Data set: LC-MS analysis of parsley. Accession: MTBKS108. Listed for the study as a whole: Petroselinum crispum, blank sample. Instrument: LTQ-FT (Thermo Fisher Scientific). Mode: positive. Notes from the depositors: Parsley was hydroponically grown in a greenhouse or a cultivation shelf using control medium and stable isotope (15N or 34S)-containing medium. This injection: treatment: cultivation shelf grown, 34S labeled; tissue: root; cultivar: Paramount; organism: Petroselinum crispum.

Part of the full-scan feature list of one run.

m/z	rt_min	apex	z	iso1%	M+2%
399.1655	35.44	6.5e4	1	15	-
434.2026	35.44	4.0e4	1	12	-
337.1763	35.48	3.6e4	1	11	-
743.2045	35.48	3.6e4	1	23	4
312.1658	35.48	2.2e4	1	9	-
426.2340	35.53	4.3e4	1	13	-
423.1970	35.57	3.5e4	1	12	-
566.1734	35.72	1.9e4	1	10	-
555.3190	35.76	6.2e4	1	28	2
477.1810	35.76	1.9e4	-	-	-
476.1769	35.94	1.1e5	-	-	-
661.1988	36.03	8.7e4	1	22	3
372.1659	36.07	4.2e4	1	10	-
665.2305	36.07	3.9e4	1	22	-
682.2571	36.12	3.5e4	1	17	-
365.0642	36.12	2.0e4	1	11	-
768.2577	36.16	6.9e4	1	26	4
411.1144	36.16	2.7e4	1	11	-
425.0935	36.20	2.7e4	1	9	-
597.1832	36.20	2.2e4	1	21	4
504.2079	36.25	2.3e4	1	15	-
541.2628	36.29	5.1e4	1	17	-
473.1916	36.29	4.0e4	2	33	-
516.1953	36.29	3.1e4	-	-	-
487.1929	36.34	1.1e5	1	18	-
480.1345	36.34	6.0e4	1	15	-
525.1953	36.43	3.4e4	1	17	-
679.2461	36.48	2.1e4	1	10	15
591.1933	36.70	8.8e4	1	23	3
753.2470	36.70	5.6e4	1	27	5
411.1142	36.70	5.0e4	1	10	1
362.2016	36.70	1.6e4	2	25	-
444.1873	36.87	2.3e4	1	12	-
472.2186	36.92	3.0e4	1	17	-
544.1771	36.92	2.8e4	1	16	-
506.1618	36.92	1.7e4	1	12	-
461.1258	37.01	5.8e4	1	11	-
859.2521	37.01	4.0e4	1	27	5
480.2451	37.01	2.0e4	-	-	-
492.2088	37.05	1.8e4	1	13	-
521.1878	37.05	1.8e4	-	-	-
538.2142	37.05	1.7e4	-	-	-
660.8187	37.10	3.7e4	2	58	-
500.2980	37.10	2.1e4	1	16	-
768.2577	37.14	1.0e5	1	29	3
411.1144	37.14	3.6e4	1	9	-
589.1779	37.14	3.0e4	1	18	-
751.2317	37.14	2.5e4	1	23	-
448.2185	37.18	1.2e5	1	17	2
822.3418	37.18	6.9e4	1	23	4
538.2872	37.18	5.1e4	1	17	-
441.1168	37.18	3.1e4	1	10	4
456.0725	37.18	2.5e4	1	11	-
447.1610	37.18	1.8e4	-	-	-
472.1827	37.18	1.7e4	1	11	-
536.1987	37.28	5.7e4	1	14	-
519.1722	37.28	5.5e4	-	-	-
489.1768	37.28	2.2e4	1	17	-
760.2682	37.28	2.0e4	1	29	-
425.1765	37.37	5.6e4	1	12	-
398.1094	37.37	2.2e4	1	11	-
358.1129	37.41	9.5e4	1	13	-
470.2349	37.41	2.8e4	1	11	-
425.0940	37.41	1.9e4	1	11	-
528.1942	37.41	1.8e4	1	16	-
896.3221	37.45	3.0e4	1	22	7
340.1025	37.45	1.7e4	1	12	-
521.1323	37.50	3.2e4	1	14	-
341.1391	37.54	6.3e4	1	14	-
519.2455	37.54	5.1e4	1	18	2
584.2726	37.54	3.6e4	1	21	-
387.2026	37.54	3.6e4	1	13	-
503.1928	37.54	3.2e4	1	17	-
534.1839	37.54	2.2e4	1	13	-
577.1706	37.54	2.0e4	1	15	-
359.1500	37.54	1.9e4	1	12	-
478.1934	37.58	6.2e4	1	12	-
481.1723	37.63	2.3e4	1	16	-
714.2840	37.72	8.6e4	1	21	3
783.2374	37.76	7.1e4	1	30	5
520.2043	37.76	4.1e4	-	-	-
566.2099	37.85	3.5e4	1	15	-
405.1192	37.85	2.0e4	-	-	-
380.1926	37.93	3.0e4	1	11	-
535.1832	37.98	2.3e4	1	14	-
408.2240	37.98	1.8e4	1	23	-
521.1316	37.98	1.7e4	-	-	-
915.3556	38.02	3.0e4	1	29	7
500.2987	38.02	2.7e4	1	14	-
373.1289	38.06	6.7e4	1	14	1
570.2198	38.06	5.2e4	-	-	-
851.4163	38.11	2.8e4	1	27	6
697.1633	38.11	2.7e4	1	18	-
485.1668	38.11	1.8e4	1	14	-
343.1396	38.11	1.7e4	1	13	-
441.2340	38.15	2.3e4	1	13	-
829.2059	38.15	2.3e4	1	26	6
757.2203	38.19	5.2e4	1	21	7
363.1656	38.24	1.8e4	1	11	-
595.1673	38.28	3.2e4	1	21	-
520.2035	38.37	1.0e5	-	-	-
801.2261	38.37	5.3e4	1	30	5
678.2399	38.47	4.4e4	1	26	4
333.1914	38.47	4.1e4	1	9	-
464.1395	38.51	8.0e4	1	13	-
373.1136	38.56	4.4e4	1	10	-
701.2674	38.56	1.7e4	1	22	6
355.1032	38.56	1.6e4	1	13	-
390.1404	38.60	1.6e4	-	-	-
518.2456	38.65	4.0e4	1	13	-
523.2011	38.65	2.5e4	1	13	-
501.2190	38.65	2.4e4	1	16	-
499.2400	38.69	5.9e4	1	16	1
535.1096	38.74	5.2e4	1	17	2
463.1460	38.74	2.0e4	1	8	-
387.2024	38.74	1.8e4	1	13	-
400.2189	38.78	1.6e4	1	9	-
813.2109	38.83	9.7e4	1	31	5
425.0937	38.83	6.3e4	1	9	-
515.1414	38.83	1.7e4	1	15	-
537.1985	38.87	2.3e4	1	19	-
589.2619	38.92	7.3e4	1	21	2
595.1677	38.92	4.5e4	1	19	2
683.2681	38.92	2.8e4	1	21	-
681.1688	38.92	2.8e4	1	21	-
482.1661	38.96	2.0e4	1	20	-
453.1522	38.96	1.7e4	1	16	-
565.1215	39.01	2.4e4	1	15	-
535.1836	39.09	2.6e4	-	-	-
472.1571	39.09	2.3e4	-	-	-
701.2693	39.09	1.7e4	1	22	-
311.1289	39.27	2.8e4	1	15	-
307.0824	39.27	1.7e4	-	-	-
427.0893	39.35	1.7e4	1	13	-
486.1634	39.39	4.2e4	1	10	-
602.2581	39.39	4.1e4	1	15	-
307.0824	39.39	2.1e4	1	8	-
482.1671	39.39	2.1e4	1	16	-
465.2356	39.44	1.9e4	1	13	-
482.2624	39.48	2.7e4	1	13	-
554.2626	39.52	9.6e4	1	19	2
341.1395	39.52	7.4e4	-	-	-
473.1829	39.52	6.4e4	1	17	2
522.2213	39.52	4.3e4	1	14	-
547.1611	39.52	3.7e4	1	16	-
531.1866	39.52	3.2e4	1	16	-
833.2925	39.56	9.7e4	1	32	5
502.1681	39.56	7.6e4	1	13	-
491.1792	39.56	6.0e4	1	25	4
491.2027	39.56	2.9e4	1	23	-
491.1663	39.56	2.1e4	1	32	-
459.7000	39.56	2.0e4	2	36	-
583.1691	39.60	7.3e4	1	20	3
600.1958	39.60	4.9e4	1	18	3
557.1533	39.60	3.8e4	1	15	-
521.2046	39.60	2.6e4	1	20	-
445.1363	39.60	2.5e4	1	13	-
399.2031	39.68	2.3e4	1	12	-
499.2404	39.72	6.5e4	1	12	-
404.1200	39.72	3.8e4	1	9	-
813.2132	39.72	2.6e4	1	26	4
472.1567	39.76	3.8e4	1	13	-
413.1091	39.76	3.8e4	1	13	-
562.1787	39.76	3.5e4	-	-	-
535.1832	39.80	4.2e4	1	22	-
681.2421	39.80	1.6e4	1	25	-
467.0837	39.85	4.0e4	1	13	-
502.2778	39.85	2.8e4	1	17	-
505.1931	39.85	2.5e4	1	14	-
522.2198	39.89	5.2e4	1	15	-
416.1916	39.89	2.0e4	1	16	-
800.2851	39.93	7.5e4	1	21	-
505.1720	39.93	6.3e4	1	14	-
411.1144	39.93	4.5e4	1	10	-
523.1828	39.93	2.1e4	1	19	-
783.2586	39.93	1.8e4	1	24	6
757.2207	39.97	7.0e4	1	24	4
608.2199	40.01	6.3e4	1	17	3
591.1939	40.01	3.8e4	1	19	-
503.1925	40.05	2.7e4	1	19	-
345.1552	40.05	1.7e4	1	13	-
783.1636	40.09	1.1e5	1	30	5
380.1923	40.09	2.5e4	1	10	-
604.2718	40.09	2.5e4	1	19	13
425.1454	40.09	1.8e4	-	-	-
642.2410	40.14	3.1e4	1	18	-
607.2036	40.18	1.1e5	1	25	3
488.1512	40.22	4.3e4	1	12	-
347.0968	40.22	1.8e4	1	14	-
561.1830	40.31	3.1e4	1	18	-
507.0982	40.31	2.2e4	1	13	-
606.2041	40.35	8.0e4	-	-	-
602.2559	40.35	6.6e4	1	15	-
543.1726	40.35	2.0e4	1	16	-
286.1291	40.39	1.8e4	1	8	-
589.1779	40.39	1.6e4	1	19	30
656.2204	40.44	3.6e4	1	18	-
251.0919	40.44	2.5e4	1	9	-
813.1749	40.48	9.6e4	1	30	5
413.1085	40.48	7.2e4	1	13	-
499.2396	40.48	3.9e4	1	14	-
430.1352	40.48	3.7e4	1	11	-
445.1447	40.52	1.1e5	1	15	2
497.2240	40.52	3.2e4	1	13	-
551.2135	40.56	7.5e4	1	23	-
717.2040	40.56	5.3e4	1	24	4
679.2251	40.56	2.9e4	1	26	-
586.2509	40.56	1.6e4	1	18	-
602.2095	40.60	4.1e4	1	17	-
450.2079	40.60	2.4e4	1	11	-
563.2137	40.65	5.8e4	1	17	-
484.3030	40.65	3.7e4	1	16	-
581.2243	40.65	3.4e4	1	18	-
730.2942	40.65	2.1e4	1	25	-
434.2029	40.69	4.8e4	1	14	-
471.1141	40.73	9.5e4	1	15	-
488.1412	40.73	3.9e4	1	13	-
516.1725	40.73	3.7e4	1	12	-
843.2219	40.73	3.6e4	1	30	5
502.2871	40.82	2.5e4	1	13	-
589.1929	40.86	2.6e4	1	22	-
495.1507	40.90	5.9e4	1	16	-
530.1883	40.90	3.8e4	1	16	-
488.2141	40.90	2.5e4	1	11	-
458.2245	40.90	1.7e4	1	11	-
416.1914	40.95	3.7e4	1	11	-
557.1856	41.03	8.6e4	1	17	2
573.1598	41.03	6.9e4	1	16	-
441.1039	41.03	2.6e4	1	12	-
604.2723	41.03	1.6e4	1	20	-
463.1475	41.07	5.1e4	1	13	-
574.2364	41.11	2.7e4	1	20	-
355.1030	41.15	1.1e5	1	12	-
542.2612	41.15	1.1e5	1	20	-
345.1704	41.15	8.4e4	1	14	2
363.1809	41.15	5.2e4	1	13	-
745.2213	41.15	4.3e4	1	21	4
418.1722	41.15	1.9e4	1	13	-
435.1299	41.15	1.9e4	1	12	-
327.1599	41.15	1.7e4	1	17	-
729.2262	41.19	5.9e4	1	22	4
505.2083	41.19	2.2e4	1	16	-
425.0938	41.19	2.1e4	-	-	-
681.1681	41.23	3.0e4	1	24	-
652.2103	41.23	2.6e4	1	16	-
301.1076	41.23	2.4e4	-	-	-
484.2769	41.23	1.7e4	1	15	-
484.3029	41.27	8.2e4	1	17	-
520.1832	41.27	2.0e4	-	-	-
611.1623	41.31	6.8e4	1	19	3
283.0817	41.31	5.9e4	1	8	-
787.2684	41.31	2.8e4	1	25	7
463.1609	41.35	1.2e5	1	20	1
491.1772	41.35	7.6e4	1	12	-
508.2040	41.35	5.4e4	1	14	-
519.1279	41.35	3.5e4	1	17	5
503.1539	41.35	3.4e4	1	14	-
550.1408	41.35	3.0e4	1	15	-
577.2509	41.35	3.0e4	1	20	-
526.2297	41.39	6.1e4	1	21	2
301.1077	41.39	3.9e4	1	10	-
490.2300	41.43	2.1e4	1	13	-
473.2031	41.47	2.6e4	1	12	-
512.2352	41.52	8.1e4	1	13	-
459.1873	41.52	6.2e4	1	13	-
921.2857	41.52	2.5e4	1	36	8
413.1455	41.52	1.7e4	1	16	-
431.1560	41.56	4.5e4	1	13	3
466.1932	41.56	3.9e4	1	14	-
526.1777	41.56	3.6e4	2	34	-
442.1722	41.56	2.9e4	1	14	-
542.2463	41.56	2.6e4	1	15	-
363.1659	41.56	1.7e4	1	11	-
449.1667	41.60	6.5e4	1	12	-
800.2644	41.64	6.6e4	1	28	5
436.2190	41.72	8.0e4	1	13	-
401.1817	41.72	7.1e4	1	13	-
344.1349	41.72	3.0e4	1	10	-
464.2506	41.72	1.8e4	1	14	-
383.1712	41.72	1.8e4	1	13	-
599.1801	41.72	1.6e4	1	25	-
445.1353	41.76	5.7e4	1	12	-
361.0928	41.76	4.2e4	1	13	-
540.1733	41.76	3.3e4	1	14	-
608.2212	41.76	2.3e4	1	19	5
550.2149	41.89	3.9e4	-	-	-
456.1878	41.89	2.4e4	1	13	-
843.2224	41.93	3.8e4	1	24	4
411.1408	41.97	1.1e5	1	13	-
667.2366	41.97	5.5e4	1	20	4
572.2356	42.14	3.0e4	1	16	-
597.1837	42.14	2.3e4	1	22	-
480.2455	42.14	2.1e4	1	15	-
665.2466	42.14	1.6e4	1	26	-
525.1802	42.18	5.3e4	2	40	-
626.2479	42.23	3.6e4	1	20	-
512.3081	42.27	2.9e4	1	15	-
665.1740	42.27	2.6e4	1	17	-
484.2770	42.31	9.9e4	1	15	-
449.2395	42.31	7.0e4	1	11	-
702.2632	42.31	4.7e4	1	20	-
287.1860	42.31	2.4e4	1	8	-
549.2560	42.35	5.5e4	1	16	-
565.1571	42.39	1.2e5	1	21	2
707.2690	42.39	4.4e4	1	21	6
545.1887	42.39	3.2e4	1	13	-
579.2093	42.39	2.6e4	1	18	-
481.1195	42.39	2.6e4	1	11	-
458.1773	42.39	2.0e4	1	10	-
562.2164	42.43	2.2e4	1	40	10
899.2142	42.43	1.8e4	1	30	-
551.2264	42.47	2.4e4	1	15	-
853.3673	42.47	2.0e4	1	32	-
389.1246	42.47	1.7e4	1	17	-
417.1761	42.51	1.2e5	1	18	-
369.1192	42.51	7.3e4	-	-	-
341.1392	42.51	6.3e4	1	12	-
354.2043	42.51	4.0e4	2	24	-
404.1570	42.51	2.5e4	1	13	-
435.1871	42.51	2.1e4	1	13	-
520.1972	42.55	3.1e4	-	-	-
608.2232	42.59	4.3e4	1	15	-
1058.4359	42.71	9.2e4	1	37	12
681.2755	42.71	8.4e4	1	25	6
323.1292	42.71	8.0e4	1	14	2
566.2637	42.71	7.1e4	1	20	-
651.2646	42.71	5.4e4	1	30	5
559.1620	42.71	3.3e4	1	20	-
543.1878	42.71	2.1e4	1	23	-
639.2643	42.71	1.9e4	1	36	-
518.2004	42.75	9.1e4	1	18	46
665.2495	42.78	3.0e4	-	-	-
385.1513	42.82	1.9e4	1	13	-
643.1876	42.86	1.2e5	1	21	-
659.1623	42.86	7.7e4	1	19	-
459.1517	42.86	7.7e4	1	11	-
734.2329	42.86	6.4e4	1	24	4
666.2642	42.86	3.4e4	1	14	-
463.2196	42.86	2.2e4	1	14	-
497.2253	42.86	2.2e4	1	18	-
441.1411	42.86	2.1e4	1	14	-
675.1259	42.90	2.3e4	1	15	-
359.1348	42.98	2.1e4	1	10	-
620.2957	43.02	8.8e4	1	19	2
549.1624	43.02	4.5e4	1	19	-
584.2001	43.02	2.9e4	1	17	-
477.1986	43.02	2.8e4	1	10	-
433.1145	43.02	2.8e4	1	10	-
585.2412	43.02	2.2e4	1	14	-
451.0890	43.15	5.1e4	1	13	-
697.1749	43.15	2.7e4	1	33	7
691.2632	43.24	1.1e5	1	28	3
492.2102	43.24	3.3e4	1	10	-
517.6894	43.28	6.2e4	1	5	-
563.2156	43.28	2.1e4	1	19	-
653.2260	43.32	8.7e4	1	23	3
850.3180	43.32	6.3e4	1	21	6
581.2258	43.32	3.1e4	1	18	-
623.2161	43.32	2.2e4	1	24	-
518.1911	43.32	1.8e4	-	-	-
643.1872	43.36	1.2e5	1	20	2
671.2362	43.36	7.9e4	1	25	3
659.1619	43.36	7.8e4	1	17	1
459.1514	43.36	7.1e4	1	10	-
666.2635	43.36	5.3e4	1	16	-
503.2507	43.36	2.7e4	1	14	-
675.1251	43.36	2.3e4	1	17	-
641.2268	43.36	2.2e4	1	23	-
441.1408	43.36	2.2e4	1	13	-
518.1986	43.44	4.8e4	1	28	-
374.1457	43.44	2.2e4	1	11	-
554.2253	43.48	3.7e4	1	15	-
391.1397	43.52	1.0e5	1	14	-
643.2614	43.56	8.3e4	1	21	-
465.2347	43.56	2.9e4	1	13	-
510.2926	43.56	2.4e4	1	14	-
505.2297	43.56	1.9e4	1	16	-
625.1785	43.60	1.2e5	1	20	2
688.2469	43.60	8.1e4	1	17	4
461.1767	43.60	8.0e4	1	11	-
373.1291	43.60	5.7e4	1	13	-
699.2672	43.60	5.4e4	-	-	-
343.1184	43.60	5.4e4	-	-	-
787.3313	43.64	8.2e4	1	34	5
552.2092	43.64	4.9e4	1	15	-
629.1734	43.77	2.9e4	1	18	-
696.3883	43.81	5.6e4	2	73	-
372.0286	43.81	4.2e4	1	9	4
595.1274	43.81	2.1e4	1	20	-
586.1783	43.85	5.1e4	1	15	-
415.1244	43.89	6.7e4	1	12	-
453.2344	43.89	2.0e4	1	14	-
324.2079	43.89	1.9e4	-	-	-
727.2099	43.93	1.1e5	1	30	5
387.1085	43.93	1.6e4	1	13	-
545.1883	43.97	4.9e4	1	14	-
697.1635	43.97	3.6e4	1	20	29
476.1875	43.97	1.9e4	1	16	-
503.1925	44.01	4.5e4	1	14	-
628.2623	44.01	2.2e4	1	22	-
